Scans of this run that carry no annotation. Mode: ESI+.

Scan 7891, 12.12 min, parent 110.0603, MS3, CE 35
<peaks>
110.0598: 100
62.6048: 52
51.1601: 46
</peaks>

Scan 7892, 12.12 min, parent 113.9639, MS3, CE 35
<peaks>
72.9371: 100
66.8250: 17
63.0622: 17
53.3746: 16
64.1287: 15
53.4948: 15
</peaks>

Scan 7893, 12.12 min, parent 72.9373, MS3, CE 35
<peaks>
72.9377: 100
51.5089: 68
50.0346: 56
55.9351: 55
54.6200: 54
62.0925: 52
70.2472: 51
62.3058: 51
52.3654: 50
61.3321: 49
58.4290: 48
</peaks>

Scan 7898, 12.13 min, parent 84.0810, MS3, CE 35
<peaks>
84.0810: 100
56.0497: 47
55.0546: 7
82.0655: 7
75.2577: 3
67.0558: 3
</peaks>

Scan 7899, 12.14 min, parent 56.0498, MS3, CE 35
<peaks>
50.8590: 100
52.6128: 81
51.8413: 78
52.9147: 75
53.4467: 74
</peaks>

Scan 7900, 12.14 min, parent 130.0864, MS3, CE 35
<peaks>
50.8457: 100
109.4820: 97
</peaks>

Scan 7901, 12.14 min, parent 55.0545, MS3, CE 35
<peaks>
51.9046: 100
51.9099: 72
</peaks>

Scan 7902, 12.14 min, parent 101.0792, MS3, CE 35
<peaks>
69.1676: 100
72.2751: 81
</peaks>

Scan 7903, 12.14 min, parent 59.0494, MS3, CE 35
<peaks>
53.7944: 100
52.4797: 98
51.6348: 96
50.1889: 88
51.1744: 88
</peaks>

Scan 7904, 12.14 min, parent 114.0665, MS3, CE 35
<peaks>
73.7919: 100
</peaks>

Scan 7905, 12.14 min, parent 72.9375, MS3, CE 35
<peaks>
60.3875: 100
68.6404: 97
63.7935: 94
70.4822: 93
57.8683: 89
59.3864: 87
59.2947: 86
55.4289: 86
57.5274: 85
57.7947: 85
51.6100: 84
54.8613: 84
68.9484: 83
60.2386: 81
55.7077: 78
59.5347: 78
51.7617: 77
53.9137: 73
</peaks>

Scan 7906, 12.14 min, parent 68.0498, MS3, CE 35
<peaks>
56.3676: 100
64.1698: 98
56.6497: 95
63.7031: 91
54.1361: 88
66.1090: 87
66.5296: 87
63.5469: 83
50.7452: 81
57.5864: 81
66.1267: 81
58.4820: 79
51.1636: 78
56.9162: 78
65.5863: 76
54.0747: 75
51.0184: 69
</peaks>

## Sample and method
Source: Homo sapiens
Acquired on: Thermo Fusion Tribrid Orbitrap
This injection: extract: 80% methanol with 0.1% formic acid; material: feces; chromatography: Reversed phase; BEH C18 column (2.1 × 100 mm, 1.7 µm particle size; ); treatment: defined diet
Project: Global profiling for human feces
